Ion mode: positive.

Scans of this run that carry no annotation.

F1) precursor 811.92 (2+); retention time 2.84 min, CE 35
# Mass	abundance %
666.47	18
680.26	46
681.05	23
723.02	15
728.28	7
736.80	100
737.50	53
788.60	27
793.71	8
802.19	10
1066.49	7
1164.55	10
1165.58	18
1166.60	8

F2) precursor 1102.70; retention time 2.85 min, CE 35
# Mass	abundance %
485.27	27
486.25	18
607.28	10
608.29	12
647.29	32
648.27	28
665.25	100
666.32	91
892.32	14
893.28	9
1043.63	10
1044.57	26
1083.56	11
1084.57	58

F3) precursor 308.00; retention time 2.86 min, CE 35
# Mass	abundance %
175.03	8
202.01	28
208.16	9
209.20	9
244.06	82
245.15	13
265.91	53
280.03	100

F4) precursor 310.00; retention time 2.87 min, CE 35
# Mass	abundance %
177.04	5
202.01	10
203.98	19
208.08	5
209.03	6
244.03	28
245.17	9
246.07	51
247.11	10
267.91	53
280.89	5
282.00	100

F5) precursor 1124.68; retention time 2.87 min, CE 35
# Mass	abundance %
994.54	6
995.60	7
1037.63	3
1038.67	4
1065.64	82
1066.62	100
1095.57	3
1096.71	5
1105.66	17
1106.59	27

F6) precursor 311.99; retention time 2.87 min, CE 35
# Mass	abundance %
177.05	7
203.96	22
206.08	9
209.08	5
210.10	6
211.06	7
245.22	5
246.11	62
247.11	17
248.07	35
269.11	6
269.99	54
283.20	21
284.01	100

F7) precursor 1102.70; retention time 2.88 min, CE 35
# Mass	abundance %
485.29	20
486.25	16
607.25	9
608.33	8
647.29	27
648.30	18
665.27	100
666.36	71
891.72	9
892.47	10
1043.41	12
1044.48	21
1083.55	14
1084.58	40

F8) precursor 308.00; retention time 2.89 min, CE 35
# Mass	abundance %
175.07	9
202.08	26
208.10	7
209.08	9
238.04	4
244.06	95
245.14	10
266.00	51
279.96	100

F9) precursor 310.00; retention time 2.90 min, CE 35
# Mass	abundance %
177.11	5
201.99	11
204.03	20
208.11	5
209.17	7
211.17	3
240.09	3
244.06	29
245.14	11
246.06	57
247.09	9
268.00	56
281.33	8
282.10	100

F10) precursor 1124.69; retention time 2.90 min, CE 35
# Mass	abundance %
863.56	3
994.59	8
995.60	7
1037.61	4
1038.61	4
1065.70	100
1066.63	95
1095.63	3
1096.71	4
1105.68	22
1106.67	24

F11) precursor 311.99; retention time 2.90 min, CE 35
# Mass	abundance %
177.00	6
203.99	19
206.09	9
209.07	4
210.03	6
211.17	6
241.90	4
246.07	57
247.10	16
248.04	30
249.12	4
269.88	56
283.16	14
284.12	100

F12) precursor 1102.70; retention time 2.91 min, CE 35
# Mass	abundance %
339.23	7
485.35	23
486.30	14
607.31	7
647.31	23
648.37	14
665.26	100
666.24	48
891.39	7
892.36	10
1043.42	13
1044.43	10
1083.59	17
1084.65	21

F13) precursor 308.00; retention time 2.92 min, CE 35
# Mass	abundance %
175.05	8
202.03	29
208.10	9
209.09	9
237.94	4
244.05	90
245.12	12
265.95	48
280.00	100

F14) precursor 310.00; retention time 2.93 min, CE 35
# Mass	abundance %
177.11	6
201.97	8
204.06	19
208.08	5
209.09	7
211.16	3
239.94	3
244.07	30
245.29	11
246.11	54
247.12	8
267.97	51
281.17	6
282.01	100

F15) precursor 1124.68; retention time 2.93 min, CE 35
# Mass	abundance %
994.59	7
995.64	9
1038.68	4
1065.79	93
1066.67	100
1096.68	4
1105.69	20
1106.65	34

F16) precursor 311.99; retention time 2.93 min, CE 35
# Mass	abundance %
177.04	5
204.08	19
206.09	10
209.13	4
210.06	5
211.21	8
245.16	5
246.11	58
247.13	15
248.08	33
249.09	4
269.87	58
283.06	13
283.99	100

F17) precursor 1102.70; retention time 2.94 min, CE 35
# Mass	abundance %
339.23	6
485.34	20
486.24	12
504.30	6
607.33	10
647.25	28
648.30	13
665.20	100
666.35	39
892.43	12
1043.42	11
1044.42	14
1083.58	18
1084.55	22

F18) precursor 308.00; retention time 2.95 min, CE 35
# Mass	abundance %
175.10	7
202.01	30
208.12	7
209.08	9
244.06	72
245.16	14
266.02	53
279.96	100

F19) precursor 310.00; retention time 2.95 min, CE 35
# Mass	abundance %
177.15	5
202.06	8
204.05	22
208.13	3
209.10	5
239.97	3
244.08	29
245.20	7
246.07	59
247.14	9
267.91	50
281.94	100

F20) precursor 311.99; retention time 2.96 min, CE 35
# Mass	abundance %
177.03	6
203.97	20
205.21	4
206.06	9
210.11	7
211.20	6
245.35	5
246.05	57
247.17	18
248.08	32
249.09	4
269.86	60
283.21	17
284.04	100

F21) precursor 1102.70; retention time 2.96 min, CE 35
# Mass	abundance %
339.15	6
485.30	15
486.26	20
607.35	7
647.32	16
648.43	25
665.22	76
666.23	100
892.35	9
893.39	7
971.48	10
989.38	6
1044.52	20
1084.55	28

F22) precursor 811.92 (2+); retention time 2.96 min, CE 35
# Mass	abundance %
666.61	14
680.24	45
681.02	20
722.78	11
736.80	100
737.53	45
788.54	25
793.94	6
802.23	8
1066.51	7
1164.79	9
1165.65	18
1166.56	7
1222.59	8

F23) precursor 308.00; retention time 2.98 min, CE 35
# Mass	abundance %
175.05	9
202.08	27
208.23	7
209.09	8
222.97	3
244.02	79
245.07	10
265.97	53
280.03	100

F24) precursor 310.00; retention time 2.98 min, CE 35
# Mass	abundance %
175.00	3
177.05	4
202.09	8
204.06	19
208.07	4
209.09	5
225.00	3
244.12	25
245.28	8
246.01	46
247.02	9
267.94	45
282.02	100

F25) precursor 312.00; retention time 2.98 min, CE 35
# Mass	abundance %
177.11	5
204.09	18
206.06	7
209.19	3
210.13	6
211.04	6
245.23	5
246.09	58
247.08	14
248.02	28
249.02	5
269.88	56
283.01	11
284.00	100

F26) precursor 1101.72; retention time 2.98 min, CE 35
# Mass	abundance %
339.13	4
485.36	19
486.25	7
504.27	5
607.31	8
632.21	4
647.33	25
665.35	100
891.46	7
892.49	7
970.52	5
988.29	5
1043.42	20
1083.56	26

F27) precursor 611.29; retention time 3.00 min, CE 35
# Mass	abundance %
195.10	15
196.18	9
366.27	11
369.27	10
397.25	41
398.29	88
399.30	61
437.20	13
438.26	10
448.23	36
449.19	100
450.20	78
578.31	13
579.21	31

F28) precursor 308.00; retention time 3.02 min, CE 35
# Mass	abundance %
174.99	8
180.09	4
201.96	29
208.14	9
209.19	8
237.91	5
244.01	89
245.12	14
265.93	53
280.08	100

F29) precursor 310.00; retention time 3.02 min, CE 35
# Mass	abundance %
177.06	6
202.04	9
203.99	22
208.14	4
209.10	5
244.05	27
245.21	7
246.07	58
247.01	7
267.89	57
281.95	100

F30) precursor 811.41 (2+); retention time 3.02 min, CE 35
# Mass	abundance %
666.14	12
679.81	23
680.51	31
722.65	11
736.60	100
737.43	19
788.16	17
788.99	5
793.60	8
801.69	6
1065.49	7
1164.55	17
1165.57	10
1221.64	6

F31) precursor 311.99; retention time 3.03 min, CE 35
# Mass	abundance %
177.08	4
204.12	18
206.13	9
209.06	4
210.13	5
211.18	6
241.98	3
246.06	58
247.15	13
248.09	28
249.15	5
269.91	51
283.15	10
284.00	100

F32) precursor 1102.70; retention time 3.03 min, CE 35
# Mass	abundance %
485.37	18
486.31	22
504.05	8
607.33	7
608.30	8
647.25	28
648.12	31
665.27	82
666.28	100
891.76	9
892.46	9
971.51	12
1044.51	24
1084.61	57

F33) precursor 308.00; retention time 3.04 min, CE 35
# Mass	abundance %
175.09	8
180.15	3
202.03	29
208.20	7
209.10	8
238.08	3
244.08	89
245.11	11
265.92	57
280.00	100

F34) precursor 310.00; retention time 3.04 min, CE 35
# Mass	abundance %
177.03	5
202.01	9
203.96	19
208.31	6
209.14	7
244.05	34
245.31	8
246.02	52
247.15	7
267.97	62
282.08	100

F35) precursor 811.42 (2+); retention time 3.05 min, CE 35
# Mass	abundance %
665.84	6
666.58	8
680.10	47
722.39	7
723.09	8
736.60	100
737.44	15
787.91	11
788.59	11
793.21	6
1065.45	7
1164.52	17
1165.58	9
1221.59	7

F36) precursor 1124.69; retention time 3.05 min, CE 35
# Mass	abundance %
995.68	7
1065.64	30
1066.64	100
1096.69	3
1105.74	7
1106.62	23

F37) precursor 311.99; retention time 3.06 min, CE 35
# Mass	abundance %
177.12	5
203.97	20
206.07	10
210.13	7
211.13	6
241.96	3
246.11	55
247.12	10
248.07	28
249.16	4
270.07	49
283.33	8
284.10	100

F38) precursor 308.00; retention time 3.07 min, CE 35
# Mass	abundance %
175.07	8
202.07	26
208.16	7
209.18	7
244.02	80
245.15	11
265.98	51
280.04	100

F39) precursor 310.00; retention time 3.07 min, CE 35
# Mass	abundance %
175.11	3
177.04	6
201.95	10
204.04	22
208.07	5
209.10	7
244.03	27
245.23	10
246.10	58
247.11	9
267.92	54
281.11	7
282.07	100

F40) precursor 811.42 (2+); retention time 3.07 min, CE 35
# Mass	abundance %
665.80	9
666.50	6
679.82	25
680.48	31
722.75	13
736.65	100
737.47	18
787.86	10
788.57	11
793.11	7
1065.54	6
1164.55	13
1165.58	12
1222.60	6

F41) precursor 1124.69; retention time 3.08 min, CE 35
# Mass	abundance %
994.54	8
995.60	6
1037.61	3
1038.69	4
1065.64	100
1066.64	95
1095.72	4
1105.63	23
1106.61	26

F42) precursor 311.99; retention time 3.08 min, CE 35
# Mass	abundance %
176.97	7
179.06	5
204.03	20
206.02	10
210.09	7
211.18	6
245.18	7
246.09	66
247.12	17
248.10	32
249.06	4
269.89	60
283.13	18
283.99	100

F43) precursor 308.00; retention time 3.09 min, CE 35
# Mass	abundance %
175.09	7
180.20	3
202.00	25
208.09	5
209.14	9
238.08	3
244.06	85
245.13	14
265.94	55
280.09	100

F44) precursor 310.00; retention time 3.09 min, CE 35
# Mass	abundance %
175.13	4
177.06	5
201.98	9
203.99	22
208.04	6
209.11	6
211.15	4
244.08	28
245.07	5
246.06	60
247.04	8
267.90	60
281.99	100

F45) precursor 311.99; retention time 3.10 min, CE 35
# Mass	abundance %
177.00	8
204.02	17
206.04	9
210.09	6
211.10	7
245.21	5
246.03	60
247.07	14
248.08	33
249.11	4
269.17	5
269.98	53
283.25	20
284.00	100

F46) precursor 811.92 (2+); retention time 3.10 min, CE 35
# Mass	abundance %
666.25	13
680.25	48
681.05	30
723.10	18
736.77	100
737.53	61
788.37	13
789.02	18
794.12	10
802.26	9
1066.55	9
1165.55	20
1166.57	11
1222.66	8

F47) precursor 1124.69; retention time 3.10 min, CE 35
# Mass	abundance %
994.61	7
995.61	7
1038.63	3
1065.70	100
1066.64	89
1095.64	3
1096.63	4
1105.67	23
1106.68	23

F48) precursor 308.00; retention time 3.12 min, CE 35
# Mass	abundance %
174.99	9
180.18	3
202.10	27
208.09	9
209.20	10
244.04	92
245.04	13
266.01	59
280.03	100

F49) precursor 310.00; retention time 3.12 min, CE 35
# Mass	abundance %
177.08	5
202.02	10
204.05	21
208.34	6
209.16	6
239.98	3
244.04	28
245.17	10
246.06	55
247.06	9
268.00	55
282.01	100

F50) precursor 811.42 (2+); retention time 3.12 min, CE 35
# Mass	abundance %
666.18	9
666.93	6
679.80	6
680.50	53
722.86	13
736.77	100
737.49	35
788.53	25
793.70	11
1066.53	8
1164.56	10
1165.65	23
1166.62	7
1222.61	7

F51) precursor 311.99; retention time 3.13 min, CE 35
# Mass	abundance %
177.02	4
204.01	19
206.03	10
209.20	4
210.11	6
211.13	6
245.02	4
246.03	53
247.03	11
248.07	29
249.15	4
269.90	58
283.01	10
283.99	100

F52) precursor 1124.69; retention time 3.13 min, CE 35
# Mass	abundance %
994.61	5
995.74	8
1038.65	3
1065.64	74
1066.60	100
1096.69	4
1105.71	18
1106.64	24

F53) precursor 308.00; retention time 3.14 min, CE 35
# Mass	abundance %
175.10	8
180.21	4
202.08	27
208.10	6
209.17	9
244.02	80
245.12	9
265.94	50
280.06	100

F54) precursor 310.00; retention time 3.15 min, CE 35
# Mass	abundance %
177.01	6
202.00	8
203.96	19
208.15	6
209.12	5
210.14	3
240.05	4
244.00	30
245.10	8
246.02	56
247.12	9
267.92	56
282.02	100

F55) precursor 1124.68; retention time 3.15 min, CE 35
# Mass	abundance %
994.59	7
995.63	5
1038.66	3
1065.66	79
1066.58	100
1095.67	3
1096.62	3
1105.65	18
1106.67	24

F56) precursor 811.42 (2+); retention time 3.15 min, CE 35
# Mass	abundance %
666.07	10
679.85	27
680.53	24
722.63	13
736.58	100
737.42	17
788.14	19
793.20	9
801.67	5
1065.53	5
1066.49	4
1164.52	15
1165.57	10
1221.53	6

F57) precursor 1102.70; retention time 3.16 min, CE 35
# Mass	abundance %
485.26	25
486.25	15
504.13	8
607.30	10
647.32	25
648.23	26
665.29	100
666.28	83
891.47	8
892.54	9
1043.41	10
1044.51	19
1083.57	10
1084.50	37

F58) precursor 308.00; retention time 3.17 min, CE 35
# Mass	abundance %
175.05	9
202.06	25
208.13	8
209.17	8
244.04	86
245.06	10
265.92	52
280.06	100

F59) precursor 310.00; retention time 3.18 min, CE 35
# Mass	abundance %
177.11	5
202.07	10
204.03	19
208.11	5
209.14	6
211.14	4
240.03	4
244.02	31
245.20	9
246.07	61
247.07	8
267.91	54
281.39	9
282.01	100

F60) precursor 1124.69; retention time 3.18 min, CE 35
# Mass	abundance %
994.67	7
995.62	6
1038.69	4
1065.65	88
1066.60	100
1095.62	3
1096.72	5
1105.65	18
1106.61	26
